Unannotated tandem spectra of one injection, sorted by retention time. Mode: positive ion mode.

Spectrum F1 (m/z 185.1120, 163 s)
Peak m/z	185.1139	163.1119	151.0521	161.0587	145.9291	158.9732	126.9593	161.0108
Int.	100	27	10	8	7	7	5	5

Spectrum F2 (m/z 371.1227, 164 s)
Peak m/z	371.1238	190.0812	221.0294	220.0345	204.0231	222.0296	353.1081	205.0694	298.1191	223.0242	191.0863	369.1707	321.1416	268.0984
Int.	100	86	60	33	16	14	13	12	11	9	7	6	6	5

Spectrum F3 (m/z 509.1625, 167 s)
Peak m/z	333.1288	509.1561	334.1296	272.1660	493.1309	159.0826	283.1258	349.9437	448.1961	123.0355	197.0879	449.1946	173.0134	369.0806
Int.	100	27	14	7	7	7	7	7	7	6	6	6	5	5

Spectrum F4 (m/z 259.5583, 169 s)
Peak m/z	113.0173	85.0235	159.0260	131.0294	141.0126	160.0351	103.0346	247.0646	235.0825	83.0118	250.0542	86.0269	101.0210	117.0149
Int.	100	82	48	39	33	21	20	17	16	15	14	14	13	13

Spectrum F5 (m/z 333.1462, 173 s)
Peak m/z	333.1461	331.1302	182.0619	152.0867	150.0864	168.1009	300.1596	151.0984	149.0587	183.0632	299.1606	166.0300	136.0729	331.2479
Int.	100	31	31	17	14	6	5	5	5	5	4	3	3	3

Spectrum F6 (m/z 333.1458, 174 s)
Peak m/z	333.1456	182.0608	331.1306	152.0868	150.0875	149.0557	300.1669	151.0983	168.0986	299.1575	184.0557	331.2069	301.1638	136.0699
Int.	100	27	21	11	9	9	7	4	4	4	3	3	3	2

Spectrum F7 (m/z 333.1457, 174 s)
Peak m/z	333.1453	331.1304	182.0632	150.0893	149.0551	300.1664	152.0865	151.0943	299.1581	168.0979	331.2250	283.1230	137.0647	331.0768
Int.	100	56	28	14	11	10	9	6	4	3	3	3	3	2

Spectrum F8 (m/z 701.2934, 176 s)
Peak m/z	644.0131	645.0125	331.1374	641.2609	267.9064	659.2859	641.5244	641.1678	427.2282	526.4108	625.2023	539.1935	643.0721	618.8842
Int.	100	20	14	10	7	7	6	6	5	5	5	5	5	4

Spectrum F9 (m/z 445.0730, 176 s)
Peak m/z	182.0613	365.1186	300.1651	183.0636	366.1223	151.0978	184.0607	136.0718	285.1416
Int.	100	43	14	9	9	9	5	5	5

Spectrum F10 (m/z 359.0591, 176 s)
Peak m/z	359.0588	297.0561	315.0729	298.0688	341.0420	285.1284	163.0704	340.0882	235.0778	287.0730	317.0591	256.0250	299.1606	316.0694
Int.	100	15	5	2	2	2	2	2	1	1	1	1	1	1

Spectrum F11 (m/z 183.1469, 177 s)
Peak m/z	156.1359	183.1454	157.1414	159.9655	141.9494	85.0605	143.0849	121.0963	162.9963	158.1399	123.0784	161.0972
Int.	100	59	17	14	11	7	7	7	6	6	5	5

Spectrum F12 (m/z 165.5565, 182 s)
Peak m/z	157.0453	126.0609	100.0563	143.9950	148.0701	117.0451	125.0562	138.0751	155.0592	103.0212	147.0357	98.9818	129.0542
Int.	100	96	70	58	58	57	53	49	49	47	47	43	42

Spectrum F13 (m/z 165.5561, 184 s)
Peak m/z	145.0421	125.0567	120.9688	87.0369	94.0701	149.0630	149.1305	151.0690	84.9387	134.9312
Int.	100	64	56	51	39	38	38	38	30	30

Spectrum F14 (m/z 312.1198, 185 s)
Peak m/z	312.1185	310.2039	149.0576	85.0241	277.1603	276.1461	213.0056	271.0956	150.0943	210.9272	235.1286	245.0672	219.0044	291.9237
Int.	100	39	15	11	7	6	5	5	4	4	4	4	3	3

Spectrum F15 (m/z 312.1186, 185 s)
Peak m/z	312.1211	310.2005	85.0231	149.0563	157.0476	196.1021	194.9964	277.1473	195.0960	216.9432	251.1343	144.0966	276.1379	255.9546
Int.	100	33	9	6	5	5	5	5	3	3	3	3	3	3

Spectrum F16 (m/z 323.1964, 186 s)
Peak m/z	323.1962	227.1435	292.0317	142.9370	164.9075	212.9604	285.1241	213.1305	277.1371	299.9895	228.1410	286.2229	183.0513	282.1766
Int.	100	7	7	6	6	6	6	5	5	5	5	5	5	5

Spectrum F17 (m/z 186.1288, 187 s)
Peak m/z	163.1118	127.0902	145.1019	144.9871	164.1107	163.9354	89.0350	149.0082	161.9067	162.1355	182.0193	186.1298	145.9298	176.9610
Int.	100	35	19	17	12	10	9	9	9	8	8	8	7	7

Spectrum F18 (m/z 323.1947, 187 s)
Peak m/z	323.1953	227.1414	97.0395	228.1414	101.0541	287.2241	158.0064	277.0940	295.0946	171.0849	247.9666	286.0455	233.1735
Int.	100	14	7	7	6	6	6	5	5	4	4	4	4

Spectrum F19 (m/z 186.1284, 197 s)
Peak m/z	163.1118	181.1218	186.1299	145.0994	127.0914	75.0201	164.1096	89.0370	144.9932	84.9526	163.9378	116.9487	124.9919	163.0078
Int.	100	31	28	26	12	10	10	10	9	8	8	7	6	6

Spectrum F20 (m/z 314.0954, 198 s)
Peak m/z	314.0982	149.0582	255.1565	312.2164	149.0963	177.0256	213.0095	241.1238	272.9373	105.0306	257.1727	282.1123	151.0629	242.0969
Int.	100	59	17	9	8	8	8	8	8	8	8	7	6	6

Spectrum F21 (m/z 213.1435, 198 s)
Peak m/z	213.1451	161.0845	136.9313	168.0746	168.9241	196.1218	177.1080	133.0971	152.9276	189.0472	143.9908
Int.	100	14	11	10	7	7	6	6	6	5	5

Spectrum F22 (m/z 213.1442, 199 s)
Peak m/z	213.1466	158.0515	197.1043	116.9805	152.9350	154.9303
Int.	100	12	7	6	5	5

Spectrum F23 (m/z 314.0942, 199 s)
Peak m/z	314.0942	149.0549	255.1564	85.0225	157.0493	256.1203	297.1266	144.0959	255.1155	281.1101	312.2203	282.1286	254.9527	105.0281
Int.	100	30	26	13	11	10	8	7	6	6	6	5	4	4

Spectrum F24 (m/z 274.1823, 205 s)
Peak m/z	257.1570	229.1300	161.1275	258.1578	169.1034	137.1338	265.1536	179.1447	211.1100	127.0195	145.0258	81.0646	230.1253	162.1364
Int.	100	69	57	37	32	30	30	28	23	22	20	16	16	15

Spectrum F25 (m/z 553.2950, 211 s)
Peak m/z	553.2910	331.1889	359.0237	376.2424	145.0600	287.8445	532.9664	165.0410	175.1940	330.1269	371.0247	487.1987	417.0692	424.2462
Int.	100	13	4	4	4	3	3	3	3	3	3	3	3	3

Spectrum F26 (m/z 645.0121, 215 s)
Peak m/z	260.0999	422.7001	159.1125	367.1954	590.9644	115.0795	99.9836	475.5825	513.0215	467.9113	556.9759	560.9886	490.8708	526.7606
Int.	100	95	82	77	75	70	57	55	55	52	52	52	50	50

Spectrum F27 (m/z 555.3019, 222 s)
Peak m/z	555.3098	267.1525	334.2187	477.8003	497.0635	257.9604	326.9895	336.8689	183.0678	378.2540	480.0180	215.0457	374.8202	418.9047
Int.	100	9	6	6	6	6	6	6	6	6	6	5	5	5

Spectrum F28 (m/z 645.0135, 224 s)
Peak m/z	645.0081	554.7289	331.0458	531.9726	164.9237	354.8645	591.0858	601.0403	505.0344	116.9958	365.0226	413.8342	274.0842	500.7409
Int.	100	46	44	41	39	39	32	28	27	26	26	26	25	25

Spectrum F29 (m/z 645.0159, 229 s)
Peak m/z	645.0173	397.1054	482.9547	535.9971	337.1090	526.8448	367.0049	481.1238	564.8687	455.3896	479.8425	600.8908	601.0458	634.2181
Int.	100	47	41	41	32	32	28	28	28	27	26	26	26	26

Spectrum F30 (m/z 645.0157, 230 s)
Peak m/z	645.0175	502.3204	218.0351	345.9826	448.6722	523.0401	149.0569	526.1088	394.8188	485.0298	493.9241	545.7601	622.9304	545.9075
Int.	100	38	30	30	29	27	25	25	24	24	22	22	22	21

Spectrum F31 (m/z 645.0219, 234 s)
Peak m/z	645.0223	337.0997	451.0931	468.8227	612.1937	396.9099	583.0348	374.8587	565.1893	606.7545	438.9098	585.0496	605.5691	642.9931
Int.	100	19	17	17	17	16	16	15	15	15	14	14	14	14

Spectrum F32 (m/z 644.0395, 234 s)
Peak m/z	457.0565	532.9838	536.7509	333.9537	483.9161	482.6879	562.8542	420.8489	479.0495	547.4640	578.1049	276.0081	333.0602	627.2097
Int.	100	87	56	54	52	46	46	44	40	40	40	38	38	38

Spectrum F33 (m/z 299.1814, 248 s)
Peak m/z	299.1834	285.0036	167.0818	240.0134	80.9416	284.1203	241.0102	184.9989
Int.	100	12	7	7	6	6	5	5

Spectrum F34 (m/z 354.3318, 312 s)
Peak m/z	331.3050	313.2900	332.3022	296.2888	314.2921	77.0000	178.9894	295.2901	80.9426	312.8794	135.0790	352.2206	102.0351	83.0733
Int.	100	23	20	17	11	10	9	8	7	7	6	6	6	6

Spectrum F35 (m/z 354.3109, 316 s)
Peak m/z	331.3010	332.3019	313.2950	349.3138	131.0847	76.9981	311.2804	295.2733	206.0865	198.1792	278.9001	314.3029	297.2795	111.1123
Int.	100	43	23	12	11	10	9	9	8	7	7	7	7	7

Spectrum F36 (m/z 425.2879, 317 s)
Peak m/z	425.2867	227.9507	363.3101	400.8397	295.1450	423.2357	307.1111	316.1021	326.9697	312.7754	349.2072	365.1451	378.2124	268.8069
Int.	100	10	10	9	9	8	8	8	8	7	7	6	6	6

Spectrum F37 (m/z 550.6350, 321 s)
Peak m/z	550.6351	115.0711	405.2829	548.6163	297.0966	339.1770	373.2285	548.0440	366.1136	371.0801	378.2773	236.0727	303.9599	444.9855
Int.	100	11	8	8	7	7	7	7	6	6	6	6	6	6

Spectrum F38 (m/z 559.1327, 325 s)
Peak m/z	559.1333	373.0994	223.0604	372.0993	357.0699	283.0476	299.0639	358.0709	374.1041	224.0671	266.9990	445.7892	263.8386	394.2691
Int.	100	4	4	3	3	2	2	2	2	2	1	1	1	1

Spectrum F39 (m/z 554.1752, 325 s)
Peak m/z	355.0703	371.1013	299.0627	223.0609	372.1020	356.0696	357.0683	225.0423	373.0803	298.0821	551.6321	224.0654	297.0827	267.0015
Int.	100	89	65	61	47	40	33	29	27	24	23	22	21	20

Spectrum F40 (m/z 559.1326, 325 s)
Peak m/z	559.1324	373.1064	374.0986	223.0623	357.0684	225.0604	356.0702	358.0615	299.0618	301.0684	372.0980	207.0309	298.0833	299.1115
Int.	100	13	9	7	7	6	4	4	3	3	3	2	2	2

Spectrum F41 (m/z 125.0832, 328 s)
Peak m/z	124.0840	125.0872	125.0686	125.1110
Int.	100	24	12	5

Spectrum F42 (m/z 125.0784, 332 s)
Peak m/z	115.9536	84.9529	84.0502
Int.	100	47	44

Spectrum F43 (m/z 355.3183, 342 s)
Peak m/z	331.3020	313.2898	315.2918	131.0843	118.9888	332.3067	75.0196	117.0624	353.1586	349.3145	124.1144	314.2837	349.9357	333.8244
Int.	100	30	17	14	13	12	11	11	11	11	10	10	9	8

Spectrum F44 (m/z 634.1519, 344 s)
Peak m/z	634.1514	358.0726	223.0642	373.0936	301.0463	357.0700	298.0898	355.0734	356.0733	374.1008	287.0090	372.0996	224.0627	375.0829
Int.	100	7	5	5	5	4	4	4	4	4	3	3	3	3

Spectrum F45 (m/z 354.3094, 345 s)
Peak m/z	331.3042	332.3042	314.2904	313.2889	147.0814	117.0665	131.0838	295.2831	330.0091	341.2607	103.0533	129.0690	113.0668	79.0137
Int.	100	32	25	22	21	15	15	14	11	11	11	10	10	9

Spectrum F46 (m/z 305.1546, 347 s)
Peak m/z	305.1571	280.9047	175.1526	87.0370	187.0701	264.8789	246.1201	193.1234	213.8685	262.8902	282.8826	135.9199	263.8724	234.8820
Int.	100	15	12	11	11	10	10	9	9	9	9	9	9	7

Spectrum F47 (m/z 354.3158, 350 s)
Peak m/z	331.3032	354.3209	332.3077	313.2950	76.9990	295.2788	295.3032	314.2963	269.0797	79.0152	167.1220	253.2303	305.8136	315.2859
Int.	100	77	40	32	32	14	13	11	10	9	8	8	8	8

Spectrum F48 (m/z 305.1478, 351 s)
Peak m/z	280.8972	226.2186	250.8844	262.8904	282.8855	244.0352	216.8857	221.1887	211.8976	193.0693	142.9972	303.1864	264.2322	236.8848
Int.	100	35	30	28	27	25	23	22	21	18	17	17	17	16

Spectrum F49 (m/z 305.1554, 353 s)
Peak m/z	305.1569	262.8847	298.9196	280.8982	244.8835	280.8763	235.8964	271.1073	234.8920	282.8812	243.0806	252.9239	247.0773	246.8876
Int.	100	17	10	10	9	8	8	7	7	7	7	7	6	6

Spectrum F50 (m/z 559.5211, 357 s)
Peak m/z	559.5228	123.0831	223.0498	190.9017	295.0590	424.8105	457.1453	245.0527	344.3118	360.0291	409.1595	277.1194
Int.	100	10	7	5	5	5	5	5	5	5	5	4

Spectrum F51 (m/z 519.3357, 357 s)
Peak m/z	347.1769	403.2368	459.3040	348.1802	460.3031	404.2413	235.0503	481.2745	190.8969	291.1095	459.2543	178.9022	488.7870	503.2962
Int.	100	66	53	44	31	27	13	12	12	10	9	8	8	7

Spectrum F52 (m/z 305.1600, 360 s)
Peak m/z	305.1577	280.8994	281.8969	300.9074	298.9155	234.8918	193.9070	113.0546	254.8905	216.0856	262.8884	227.2027	241.8757	245.8766
Int.	100	27	17	12	10	7	7	6	6	6	5	5	5	5

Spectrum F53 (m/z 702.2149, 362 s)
Peak m/z	371.1011	355.0692	445.1188	223.0615	372.1008	429.0895	446.1214	297.0796	373.1027	356.0706	447.1200	357.0661	299.0620	359.0275
Int.	100	62	45	42	40	36	30	27	25	22	18	18	16	15

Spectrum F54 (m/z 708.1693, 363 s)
Peak m/z	708.1726	357.0698	372.1024	373.1022	361.0298	375.0933	300.0623	431.0900	371.1061	297.0818	299.0851	374.1029	227.0380	356.0569
Int.	100	15	14	10	9	8	7	7	7	7	7	6	5	5

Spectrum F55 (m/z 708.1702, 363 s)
Peak m/z	708.1696	372.0989	373.1008	356.0715	355.0685	223.0647	299.0722	357.0693	227.0423	366.0338	301.0767	447.1109	375.1020	429.0873
Int.	100	20	17	11	10	10	8	8	7	7	7	7	6	6

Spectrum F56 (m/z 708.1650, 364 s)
Peak m/z	708.1636	355.0719	357.0716	629.1414	288.0082	203.0495	210.0082	228.0425	373.0964	323.0784	372.0815	262.8451	574.6429	300.0812
Int.	100	23	20	17	16	15	15	13	13	12	12	12	12	11

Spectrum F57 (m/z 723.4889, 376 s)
Peak m/z	663.4543	607.3876	551.3293	664.4594	685.4415	495.2648	552.3315	496.2672	686.4276	608.3960	664.3323	439.2046	398.7900	337.1049
Int.	100	46	35	31	24	15	15	8	7	7	5	5	5	4

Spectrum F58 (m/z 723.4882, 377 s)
Peak m/z	663.4547	664.4582	607.3950	685.4460	495.2651	608.3920	665.4650	551.3222	552.3325	439.1966	686.4453
Int.	100	39	37	19	19	15	13	13	8	8	5

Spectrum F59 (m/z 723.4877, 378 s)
Peak m/z	663.4538	664.4559	607.3929	685.4339	551.3287	608.3946	495.2673	439.2070	686.4460	552.3325	665.4569	496.2674	383.1339
Int.	100	45	32	18	16	11	10	7	7	6	6	5	5

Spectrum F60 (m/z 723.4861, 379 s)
Peak m/z	663.4552	664.4572	607.3890	551.3284	685.4387	495.2652	608.3971	665.4655	552.3293	439.2017	686.4333	496.2725
Int.	100	64	37	25	24	20	14	11	10	10	8	4

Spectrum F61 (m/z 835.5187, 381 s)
Peak m/z	173.0764	174.0779	249.0667	553.9738	685.4458	190.8966	209.1189	757.2760	774.3751	329.0436	177.1014	331.0689	397.0504	581.2607
Int.	100	23	13	12	11	8	8	8	8	7	7	7	7	7

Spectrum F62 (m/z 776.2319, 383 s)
Peak m/z	355.0688	371.1021	372.1012	445.1199	429.0860	299.0613	297.0782	446.1248	373.0951	223.0628	281.0501	356.0784	503.1027	447.1178
Int.	100	74	49	42	40	39	34	32	32	26	26	19	18	15

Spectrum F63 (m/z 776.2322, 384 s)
Peak m/z	371.1006	355.0679	445.1182	299.0612	372.0997	223.0629	297.0804	356.0705	373.0977	429.0891	446.1227	359.0314	225.0421	285.0067
Int.	100	77	55	45	37	25	22	22	21	21	19	17	15	15

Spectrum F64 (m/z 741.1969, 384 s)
Peak m/z	299.0620	503.1065	429.0870	359.0280	355.0739	415.0345	504.1007	300.0599	281.0497	239.0958	430.0890	301.0561	505.1021	282.0538
Int.	100	80	71	50	37	34	32	28	27	24	23	23	22	20

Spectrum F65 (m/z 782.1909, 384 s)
Peak m/z	782.1877	357.0686	373.1008	355.0703	371.0987	372.1007	299.0607	225.0415	356.0682	430.0927	445.1132	358.0649	431.0857	506.1066
Int.	100	74	63	55	47	39	36	33	28	27	27	25	24	22

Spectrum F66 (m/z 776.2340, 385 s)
Peak m/z	371.1016	355.0715	445.1169	372.1029	297.0806	223.0617	356.0692	373.0950	429.0883	299.0591	503.1094	357.0698	776.2265	447.1183
Int.	100	72	55	30	29	25	25	24	22	20	19	17	15	14

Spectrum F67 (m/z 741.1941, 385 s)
Peak m/z	299.0639	503.1074	429.0900	359.0254	504.1074	239.0929	415.0350	430.0844	300.0582	361.0222	431.0834	225.0383	355.0730	360.0268
Int.	100	79	67	66	54	51	49	41	39	32	32	31	31	27

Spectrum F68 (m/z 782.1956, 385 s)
Peak m/z	782.2008	373.0978	355.0672	371.1000	301.0600	357.0634	299.0691	372.1003	359.0262	270.9980	506.1286	361.0319	447.1216	358.0647
Int.	100	99	78	70	69	66	59	38	36	34	34	34	34	33

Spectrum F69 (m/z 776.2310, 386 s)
Peak m/z	371.1021	372.1031	355.0652	373.1034	445.1209	503.1081	299.0653	446.1149	429.0865	359.0288	223.0622	285.0104	300.0585	504.1041
Int.	100	56	43	42	39	32	26	23	19	18	16	15	15	15

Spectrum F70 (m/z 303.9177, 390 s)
Peak m/z	280.8977	281.9052	234.8940	248.8852	282.9012	236.8855	264.8750	268.8979	202.1037	127.0705	133.9824	256.8578	252.9030	218.8991
Int.	100	29	28	21	19	18	18	17	16	16	16	16	15	14

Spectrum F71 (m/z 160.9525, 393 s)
Peak m/z	117.9549	142.9601	115.9612	135.9668	118.9537	142.9429
Int.	100	22	21	21	17	15

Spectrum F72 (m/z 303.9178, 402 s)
Peak m/z	280.9012	298.9069	262.8870	252.9009	282.8933	250.8904	263.8801	232.8810	236.9133	300.8951	220.8688	244.8844	234.8895	173.0514
Int.	100	43	34	30	23	19	18	17	16	15	13	13	13	11

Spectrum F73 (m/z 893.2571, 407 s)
Peak m/z	355.0673	371.1005	299.0592	356.0677	445.1195	429.0906	372.1044	357.0683	373.0907	503.1068	239.0942	359.0284	300.0564	297.0820
Int.	100	77	54	54	52	43	37	32	22	21	19	19	14	14

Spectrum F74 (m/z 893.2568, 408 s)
Peak m/z	355.0678	371.1018	356.0696	372.1050	445.1222	299.0638	429.0913	223.0650	357.0660	373.0957	297.0794	503.1009	281.0489	239.0945
Int.	100	96	50	36	35	27	26	25	23	20	19	18	17	16

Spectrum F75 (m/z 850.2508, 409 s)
Peak m/z	371.1004	355.0710	445.1227	223.0615	299.0613	372.1075	359.0288	446.1211	356.0702	297.0828	429.0903	503.1090	357.0690	281.0523
Int.	100	60	42	27	25	24	22	21	21	19	16	15	14	13

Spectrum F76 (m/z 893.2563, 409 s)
Peak m/z	355.0684	371.1031	299.0623	446.1170	445.1238	359.0249	429.0884	356.0702	372.1024	503.1093	373.0783	239.0945	167.0535	281.0535
Int.	100	90	65	46	43	41	41	39	38	32	26	23	19	19

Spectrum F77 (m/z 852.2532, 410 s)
Peak m/z	371.1020	355.0668	372.1019	356.0704	299.0611	446.1232	445.1188	373.0939	359.0309	850.2505	223.0591	519.1238	297.0866	852.2637
Int.	100	39	30	26	25	21	19	17	14	13	11	11	11	9

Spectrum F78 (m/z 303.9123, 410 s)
Peak m/z	280.8997	252.9076	298.9142	262.8988	234.8933	264.8920	232.8766	281.9005	282.9004	250.8832	244.8831	117.9401	233.8640	209.8710
Int.	100	88	38	38	37	35	33	32	32	31	21	20	18	18

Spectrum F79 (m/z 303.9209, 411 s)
Peak m/z	280.8991	282.8993	262.8986	236.8875	262.8836	209.8949	298.9074	234.8911	252.8839	191.8830	250.8881	272.9131	122.0964	264.8808
Int.	100	27	26	23	22	22	20	17	16	15	14	13	13	13

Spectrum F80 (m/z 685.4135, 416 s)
Peak m/z	625.3823	569.3221	626.3881	513.2437	514.2529	627.4084	625.3347	447.9196	250.9765	457.2226	599.0661	136.0459	543.8967	620.0151
Int.	100	32	31	24	17	13	11	9	9	9	9	8	8	8

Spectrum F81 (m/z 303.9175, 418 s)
Peak m/z	280.8994	234.8970	252.9079	262.8929	250.8939	254.9053	282.9038	238.9057	263.8826	298.9085	252.8769	268.8976	281.8954	191.8887
Int.	100	41	32	20	19	19	18	15	15	15	14	14	13	11

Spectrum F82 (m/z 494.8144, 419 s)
Peak m/z	489.8053	381.7994	471.7909	379.8139	426.7974	226.8896	487.8121	315.8270	453.7803	490.8198	285.8074	336.8057	173.0767	215.0546
Int.	100	20	19	19	17	16	12	12	12	12	12	11	11	11

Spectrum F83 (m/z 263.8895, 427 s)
Peak m/z	262.1312	252.9066	176.9637	236.8726	244.8929	263.8923	222.9799	209.8769	245.8798	134.0694	216.8864
Int.	100	30	9	8	7	6	6	5	5	4	4

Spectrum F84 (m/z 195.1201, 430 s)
Peak m/z	195.1208	170.9441	133.0812	152.9319	89.0549	188.9512	190.9465	154.9155	134.9702	172.9385	152.9846	153.9342	136.9580	169.1389
Int.	100	31	30	24	15	15	14	11	8	8	6	6	6	5

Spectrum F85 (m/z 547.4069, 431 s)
Peak m/z	305.1385	306.1459	113.1264	323.1472	193.0147	192.9933	435.2742	298.3454	523.0228	324.1545	374.9686	338.1119	292.1379	486.9948
Int.	100	37	34	23	17	15	13	12	10	9	9	8	8	8

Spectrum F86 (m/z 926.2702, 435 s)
Peak m/z	355.0707	371.1032	429.0906	373.1006	225.0510	299.0619	356.0642	445.1165	359.0267	239.0919	341.0152	446.1172	281.0523	224.0635
Int.	100	84	52	35	29	24	24	22	21	20	18	18	16	16

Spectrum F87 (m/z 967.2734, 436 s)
Peak m/z	355.0698	429.0882	371.1006	445.1291	359.0294	372.1003	430.0858	239.0861	299.0590	285.0112	415.0373	446.1150	519.1422	221.0824
Int.	100	92	88	47	29	26	25	20	20	19	18	17	17	17

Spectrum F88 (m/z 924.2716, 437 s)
Peak m/z	371.1023	355.0689	372.1019	356.0722	299.0592	445.1205	359.0280	223.0645	429.0875	373.0958	297.0830	446.1317	357.0628	431.0831
Int.	100	48	42	33	28	27	24	23	22	17	16	16	15	14

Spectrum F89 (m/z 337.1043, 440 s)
Peak m/z	337.1053	277.1267	114.0830	179.9419	224.0673	264.9050	249.2157	205.0257	209.9005	293.1232	316.2585	134.9827
Int.	100	9	8	7	6	6	6	5	5	5	4	4

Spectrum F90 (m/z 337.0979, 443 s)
Peak m/z	337.1026	313.8878	190.9033	204.0445	159.1145	83.0170	260.0243	288.8822	180.9787	210.9097	236.8883	335.2608	153.9896	296.1628
Int.	100	10	9	8	7	6	6	6	6	6	5	5	5	5

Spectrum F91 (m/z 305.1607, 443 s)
Peak m/z	305.1571	282.8976	280.9012	234.8871	303.1437	235.8954	252.9083	203.8799	254.9008	239.8874	262.9077	196.9704	298.9195	209.8962
Int.	100	24	22	15	12	10	8	7	6	5	5	5	5	4

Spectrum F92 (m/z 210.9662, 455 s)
Peak m/z	168.9432	193.0004	150.9318	210.9674	170.9370	160.9676	152.9316	207.1244	206.9341	169.9460	150.0109	168.1848	113.9577	149.9919
Int.	100	32	30	27	17	10	8	8	8	8	7	7	6	6

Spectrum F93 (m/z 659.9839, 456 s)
Peak m/z	659.9818	540.7321	178.9758	472.2676	554.6622	561.7131	550.7827	567.3233	561.8182	210.9531	511.7073	554.2902	521.0477	524.0833
Int.	100	15	12	12	12	12	11	11	11	10	10	10	10	10

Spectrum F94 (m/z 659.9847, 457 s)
Peak m/z	659.9827	597.2770	622.0468	537.7457	308.8044	389.3885	553.2396	228.9786	515.7601	516.2869	622.1396	646.9756	653.8198	408.2548
Int.	100	13	13	10	9	9	8	8	8	8	8	8	7	7

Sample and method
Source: Homo sapiens
MS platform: maXis
Material: urine
Clinical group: healthy
Study: DrugMetabolism
Accession: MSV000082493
